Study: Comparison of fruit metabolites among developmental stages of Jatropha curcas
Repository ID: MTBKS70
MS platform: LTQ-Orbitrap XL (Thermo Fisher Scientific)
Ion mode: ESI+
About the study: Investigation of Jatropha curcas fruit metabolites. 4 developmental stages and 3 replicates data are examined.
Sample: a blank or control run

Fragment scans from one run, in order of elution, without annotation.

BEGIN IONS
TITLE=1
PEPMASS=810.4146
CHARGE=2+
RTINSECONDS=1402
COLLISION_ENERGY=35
308.1627 3
439.2755 3
456.2229 3
538.0334 3
626.2713 3
666.0684 23
667.1256 4
672.0013 2
679.8602 56
680.5117 37
681.4949 7
722.6411 23
723.4207 2
727.6659 3
728.4030 4
736.3218 100
737.0587 93
738.0479 5
788.1129 26
789.1046 6
792.6721 5
793.3541 5
794.0250 6
801.3726 5
802.0654 22
994.4500 9
995.5251 5
1065.4543 13
1066.5239 8
1067.4884 3
1164.4490 33
1165.4543 16
1166.5155 8
1221.5421 14
1222.5403 9
1223.4629 3
END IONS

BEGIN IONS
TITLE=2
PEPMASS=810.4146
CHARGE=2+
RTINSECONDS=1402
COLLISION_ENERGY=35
308.1665 3
666.0688 13
667.1204 2
680.0161 46
681.0696 10
722.6309 11
723.4116 4
727.8233 3
728.5186 2
736.6501 100
737.4590 13
738.0829 5
787.9960 11
788.7646 6
789.5143 2
792.7175 3
793.5720 7
801.8087 28
802.5596 9
994.4572 4
1065.4600 7
1066.4515 5
1164.5132 19
1165.4844 12
1166.4338 5
1221.5740 9
1222.6152 4
END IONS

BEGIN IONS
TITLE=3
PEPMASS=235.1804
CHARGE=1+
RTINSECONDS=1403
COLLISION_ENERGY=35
86.0360 100
87.0285 6
151.1000 4
166.1048 26
167.0163 2
219.0872 5
221.1345 2
END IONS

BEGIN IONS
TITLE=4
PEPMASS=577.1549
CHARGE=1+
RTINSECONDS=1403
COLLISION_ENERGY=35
353.1566 2
395.0447 2
413.1572 5
415.0848 4
431.0582 100
END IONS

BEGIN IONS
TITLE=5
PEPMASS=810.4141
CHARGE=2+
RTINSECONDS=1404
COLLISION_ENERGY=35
308.1870 4
399.1373 2
439.1720 3
456.2045 2
538.2194 3
555.2498 3
666.1240 22
667.1452 2
671.1973 3
679.8449 55
680.5190 45
681.4922 6
722.4301 11
723.0390 13
727.5868 5
728.3828 4
736.3201 83
737.0269 100
737.8993 12
788.1145 26
789.0923 8
792.6979 3
793.3137 6
794.0170 7
801.8499 28
994.4075 6
995.3721 2
1065.4009 12
1066.3850 6
1067.4104 2
1164.4146 31
1165.5028 18
1166.4900 7
1221.5354 15
1222.5778 8
1223.5176 3
END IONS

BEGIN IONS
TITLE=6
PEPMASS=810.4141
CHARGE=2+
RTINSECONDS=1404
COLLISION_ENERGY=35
308.2027 4
439.2870 3
456.1505 3
538.2906 3
555.3138 3
666.0219 17
666.9606 6
680.0873 76
681.0675 16
722.6129 18
723.6049 4
727.7064 5
736.3400 100
736.9453 71
737.5629 28
738.5645 2
780.1696 4
787.8019 14
788.5233 15
793.1734 5
793.9481 6
801.8250 48
802.5073 9
994.3386 7
995.4551 4
1065.3727 10
1066.4204 7
1067.5347 2
1163.8600 3
1164.4858 29
1165.4358 17
1166.5691 6
1221.4730 10
1222.5565 8
1223.5570 4
1358.5836 3
END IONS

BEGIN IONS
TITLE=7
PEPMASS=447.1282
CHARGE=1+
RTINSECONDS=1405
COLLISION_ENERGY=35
343.1347 9
367.1019 43
411.0989 100
429.0516 58
END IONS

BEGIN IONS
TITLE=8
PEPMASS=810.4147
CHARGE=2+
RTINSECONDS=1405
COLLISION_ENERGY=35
308.1775 5
439.0982 3
456.2292 3
555.2761 2
626.2913 4
666.1067 23
667.1344 5
679.7980 45
680.5340 50
681.5894 5
722.4151 13
723.1710 12
727.6900 7
728.4536 3
736.2832 92
737.0170 100
737.9536 9
780.7144 2
788.0783 26
788.9893 6
793.1314 10
794.0072 6
801.4203 6
802.0272 15
994.3311 8
995.4612 3
1065.4421 11
1066.4562 7
1067.5618 4
1164.4702 35
1165.5610 21
1166.5120 6
1167.5704 2
1221.5680 12
1222.5940 9
1223.5970 3
END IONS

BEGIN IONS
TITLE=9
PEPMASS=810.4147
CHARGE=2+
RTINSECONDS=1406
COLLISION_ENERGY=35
308.2172 3
439.1423 2
456.2001 3
666.2057 14
679.8046 26
680.4963 31
681.5468 3
722.4011 7
723.1009 8
727.8115 4
736.5934 100
737.6315 18
788.1504 15
789.1039 4
792.7217 2
793.4246 5
794.1980 2
801.7610 23
802.4815 9
994.4136 4
995.4096 2
1065.4806 8
1066.4867 4
1164.4279 21
1165.4976 11
1166.4817 4
1221.5050 7
1222.4368 5
END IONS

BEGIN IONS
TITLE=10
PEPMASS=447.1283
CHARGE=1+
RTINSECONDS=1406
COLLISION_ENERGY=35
343.1436 9
367.1260 40
368.0746 8
411.1132 100
412.0897 21
429.0223 65
430.0455 11
END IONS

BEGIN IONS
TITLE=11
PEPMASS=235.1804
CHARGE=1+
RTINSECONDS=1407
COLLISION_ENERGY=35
86.0666 53
151.0531 12
166.0708 100
221.0693 4
END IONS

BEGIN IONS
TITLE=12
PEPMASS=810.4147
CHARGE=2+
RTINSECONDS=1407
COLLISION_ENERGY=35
308.1929 2
456.2164 3
665.8271 7
666.5771 8
671.3829 2
680.0356 50
681.1824 10
722.5854 13
723.5477 4
727.6816 3
736.6080 100
737.6058 18
788.1352 18
789.1017 5
793.2665 8
794.1093 3
801.3798 4
802.0041 14
994.3586 4
1065.4646 9
1066.4166 5
1164.4333 19
1165.5619 12
1166.6331 3
1221.5195 7
1222.6335 5
1223.4890 3
END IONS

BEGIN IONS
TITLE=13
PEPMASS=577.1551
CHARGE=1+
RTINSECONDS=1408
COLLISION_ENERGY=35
413.1758 2
431.0149 100
432.0432 3
END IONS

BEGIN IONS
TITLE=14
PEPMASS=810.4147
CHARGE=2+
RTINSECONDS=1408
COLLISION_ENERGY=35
308.1933 4
439.2117 2
456.2349 4
538.3203 3
555.3677 3
666.0635 17
666.9221 4
680.1024 83
681.1185 14
722.6360 15
723.3694 4
724.0408 3
727.6710 5
728.5485 3
736.3349 93
737.1468 100
780.2230 3
787.7449 13
788.4933 17
792.6911 4
793.2956 5
794.0828 5
801.7635 34
802.5002 13
994.4094 6
995.4777 4
1065.3680 12
1066.4397 8
1067.5405 3
1164.5078 28
1165.5632 16
1166.4954 4
1221.4417 12
1222.5173 7
1223.5620 3
1359.5231 2
END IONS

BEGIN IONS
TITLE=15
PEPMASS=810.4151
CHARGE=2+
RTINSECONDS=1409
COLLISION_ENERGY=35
308.2006 4
439.0703 2
456.2302 3
538.2761 3
555.3222 2
666.0396 19
666.9146 4
671.0019 2
680.0693 82
680.9932 15
713.5991 2
722.6142 19
723.5342 4
727.6487 6
728.5024 2
736.3863 100
737.1050 91
738.6426 2
788.0536 28
789.0562 4
793.4194 8
794.3972 3
801.3969 8
802.0867 18
994.4487 7
995.4370 3
1065.3586 13
1066.4458 7
1136.4132 2
1164.4763 29
1165.5525 19
1166.5861 4
1221.4957 12
1222.5485 11
1223.5427 3
1358.5984 3
END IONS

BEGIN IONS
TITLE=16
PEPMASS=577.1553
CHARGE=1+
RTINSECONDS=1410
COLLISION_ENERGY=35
413.1515 2
431.1196 100
END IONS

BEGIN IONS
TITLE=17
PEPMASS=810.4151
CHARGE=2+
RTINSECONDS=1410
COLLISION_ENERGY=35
308.2747 5
439.1877 3
456.2560 3
555.2153 2
665.8306 10
666.5281 12
671.3134 2
679.7958 41
680.5360 46
681.5245 7
722.4042 8
723.1817 11
727.7623 5
736.4587 100
737.1022 69
737.9941 10
788.0525 27
789.0339 6
792.6631 2
793.6610 8
794.6750 2
801.9385 42
994.4438 7
995.4129 2
1065.4274 12
1066.4597 8
1164.4658 28
1165.5479 17
1166.5562 6
1221.5000 11
1222.5400 7
1223.5031 3
1358.5356 2
END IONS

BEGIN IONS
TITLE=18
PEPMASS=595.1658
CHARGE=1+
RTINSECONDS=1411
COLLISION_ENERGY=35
395.1252 6
413.0322 15
431.0821 67
449.0566 100
558.8324 2
576.8536 48
END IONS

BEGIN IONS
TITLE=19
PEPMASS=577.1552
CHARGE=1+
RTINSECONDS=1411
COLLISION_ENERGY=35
413.0685 3
431.0582 100
432.1946 2
END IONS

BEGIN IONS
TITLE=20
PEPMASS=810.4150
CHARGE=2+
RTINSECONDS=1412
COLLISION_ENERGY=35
308.2500 3
456.1481 3
666.0571 13
667.0215 3
680.0902 50
681.0421 10
722.6137 12
723.6755 2
728.1021 4
736.6145 100
737.5861 14
788.1312 14
789.0604 4
793.1766 5
793.8740 3
801.8351 13
994.3926 5
1065.4507 9
1066.5321 5
1164.4399 17
1165.4963 11
1166.4991 4
1221.5635 6
1222.5044 6
1223.6130 2
END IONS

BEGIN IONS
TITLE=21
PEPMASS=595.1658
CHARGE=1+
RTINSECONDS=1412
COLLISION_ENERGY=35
395.1257 4
413.0708 11
431.0877 46
432.0462 2
449.0356 100
450.1545 2
576.3156 5
576.9218 29
END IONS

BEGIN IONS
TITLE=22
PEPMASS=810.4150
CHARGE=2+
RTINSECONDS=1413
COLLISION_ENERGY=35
308.2742 3
439.1639 2
456.2078 2
538.2070 2
665.8338 5
666.5886 13
680.1911 56
681.0264 11
722.2977 5
723.1161 16
728.1329 3
736.7182 100
737.5142 23
787.8943 6
788.6039 14
793.1353 4
794.0159 6
801.8169 29
802.4883 37
994.4146 4
995.4212 3
1065.3870 7
1066.4739 7
1137.6179 2
1164.5100 16
1165.5326 16
1166.5081 5
1221.4974 9
1222.5533 9
1223.5411 2
1359.4960 2
END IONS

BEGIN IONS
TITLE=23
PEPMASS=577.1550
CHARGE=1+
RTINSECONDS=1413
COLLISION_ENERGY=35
413.1414 2
431.1047 100
432.1599 3
END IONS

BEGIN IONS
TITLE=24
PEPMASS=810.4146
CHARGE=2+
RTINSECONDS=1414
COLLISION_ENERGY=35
456.2445 2
666.1243 11
667.0796 4
679.8832 31
680.5565 25
681.6193 3
722.3688 6
723.1060 11
727.6170 3
736.5988 100
737.5482 17
780.1739 2
788.0824 16
789.1310 4
793.3146 7
794.1331 5
801.3312 3
801.9526 14
994.4155 5
995.4378 3
1065.4542 8
1066.3995 4
1164.3950 21
1165.5154 12
1166.5684 5
1221.4761 8
1222.5555 6
1223.6829 3
END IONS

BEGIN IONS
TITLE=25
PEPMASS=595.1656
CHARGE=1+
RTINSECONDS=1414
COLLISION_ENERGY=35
301.1219 3
395.0524 4
413.0472 12
431.0786 49
449.0250 100
576.7870 37
END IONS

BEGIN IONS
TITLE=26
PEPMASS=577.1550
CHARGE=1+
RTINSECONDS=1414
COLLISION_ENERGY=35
413.0685 3
414.1416 7
431.0262 33
432.0854 100
560.0825 4
END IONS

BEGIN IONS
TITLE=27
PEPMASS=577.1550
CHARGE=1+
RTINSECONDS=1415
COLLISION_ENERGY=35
413.0588 3
431.0744 100
432.1774 2
END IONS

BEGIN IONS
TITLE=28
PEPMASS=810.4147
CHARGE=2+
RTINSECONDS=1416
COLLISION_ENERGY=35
308.2443 4
439.1092 3
456.1964 3
538.3515 2
555.2560 2
626.2849 2
666.0562 20
667.0813 6
671.0954 2
680.0748 82
681.0383 16
722.3901 11
723.0672 11
727.6760 4
728.4150 4
736.3665 100
737.0604 90
738.0660 6
780.3071 3
788.0390 24
789.1002 5
793.1507 8
793.9698 5
795.1401 2
801.7645 23
802.5660 3
994.5771 5
995.4665 2
1065.4172 12
1066.4102 7
1164.4467 28
1165.4702 18
1166.4664 5
1221.5383 13
1222.4803 8
1223.4521 4
END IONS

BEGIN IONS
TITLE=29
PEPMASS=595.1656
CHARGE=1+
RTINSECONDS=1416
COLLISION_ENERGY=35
301.1583 4
395.1335 3
413.0357 12
431.0615 51
449.0683 100
576.2526 6
576.9104 33
END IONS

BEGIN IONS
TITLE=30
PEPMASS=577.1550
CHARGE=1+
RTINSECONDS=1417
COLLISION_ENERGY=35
412.9950 2
414.0510 8
431.0610 33
432.0667 100
560.1921 3
END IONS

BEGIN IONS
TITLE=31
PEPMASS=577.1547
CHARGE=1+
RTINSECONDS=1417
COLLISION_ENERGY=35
413.0460 3
431.0522 100
432.0155 4
END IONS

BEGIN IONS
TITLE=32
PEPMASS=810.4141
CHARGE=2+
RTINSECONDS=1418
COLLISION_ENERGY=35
308.1547 2
456.2900 2
666.0779 12
667.0204 3
680.0894 50
681.0286 11
722.3926 6
723.1877 10
727.7674 4
728.5846 3
736.5358 100
737.5147 23
787.8626 9
788.5970 9
793.1597 7
794.1160 4
801.7750 14
802.6961 2
994.4418 5
1065.3984 7
1066.4600 4
1164.5347 19
1165.5210 10
1166.4689 5
1221.4932 7
1222.5627 5
1223.5905 2
END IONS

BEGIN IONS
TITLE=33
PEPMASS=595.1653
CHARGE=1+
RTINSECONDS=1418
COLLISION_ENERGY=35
301.2086 5
395.1878 3
413.0801 11
431.0495 57
432.1444 4
449.0398 100
450.1570 2
576.8336 45
END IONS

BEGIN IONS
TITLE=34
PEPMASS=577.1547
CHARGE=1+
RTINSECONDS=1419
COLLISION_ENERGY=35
396.2047 2
413.0784 4
414.0240 7
431.0511 31
432.0447 100
560.0182 2
END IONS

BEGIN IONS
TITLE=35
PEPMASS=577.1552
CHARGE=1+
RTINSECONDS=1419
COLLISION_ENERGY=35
413.1088 4
431.0186 100
432.0144 4
END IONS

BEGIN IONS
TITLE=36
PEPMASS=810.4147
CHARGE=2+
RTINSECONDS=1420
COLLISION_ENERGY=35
308.2525 4
456.1924 3
538.2308 3
555.3591 2
626.2812 2
666.0546 19
666.9962 6
679.8382 46
680.4749 42
681.5841 3
722.5429 17
723.2795 9
727.7366 7
728.5549 3
736.2725 80
737.0746 100
780.3590 3
788.2965 30
792.7253 3
793.3289 6
794.0663 8
801.7487 19
802.5694 4
994.3604 5
995.4495 4
1065.4237 12
1066.4585 6
1067.5728 3
1136.5884 2
1164.4529 33
1165.4988 16
1166.4440 8
1221.4834 9
1222.5077 9
1223.5505 3
1358.5640 3
END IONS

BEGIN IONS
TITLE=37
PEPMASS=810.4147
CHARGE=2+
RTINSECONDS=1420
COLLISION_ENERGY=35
308.2057 5
439.2175 3
456.2351 4
538.2672 3
555.2484 3
666.1015 20
667.1310 4
671.4400 4
680.0797 78
681.1191 17
722.6426 19
723.4943 6
727.6709 4
728.3380 4
736.3771 100
737.0728 95
738.0621 10
787.8021 14
788.5837 20
793.0854 7
793.9611 7
801.8035 45
802.5020 11
994.4653 6
995.3908 3
1065.3983 12
1066.4596 6
1067.3619 3
1136.5791 2
1164.4637 32
1165.5226 18
1166.5239 8
1221.4927 13
1222.5687 9
1223.6472 4
1358.5179 4
END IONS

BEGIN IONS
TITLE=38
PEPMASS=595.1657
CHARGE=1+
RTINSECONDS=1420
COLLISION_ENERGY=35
301.0823 5
395.2054 4
413.0588 11
431.0859 74
432.1290 3
449.0359 100
558.8509 2
576.8417 60
END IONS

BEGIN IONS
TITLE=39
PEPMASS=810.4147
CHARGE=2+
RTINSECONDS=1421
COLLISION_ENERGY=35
308.3148 2
456.2386 2
538.2264 2
666.0599 13
666.9903 4
680.0517 55
681.0587 12
722.5918 13
723.4184 2
728.1720 4
735.9667 3
736.6210 100
737.5455 20
780.1891 3
787.8814 9
788.6601 6
792.7708 3
793.5558 6
794.5596 2
801.8084 15
802.4783 2
994.3936 5
1065.3784 8
1066.4556 5
1164.4982 22
1165.5742 13
1166.5488 4
1221.4751 9
1222.5286 7
END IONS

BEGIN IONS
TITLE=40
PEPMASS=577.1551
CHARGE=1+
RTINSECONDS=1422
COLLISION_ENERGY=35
413.0833 3
431.0262 100
432.0610 3
END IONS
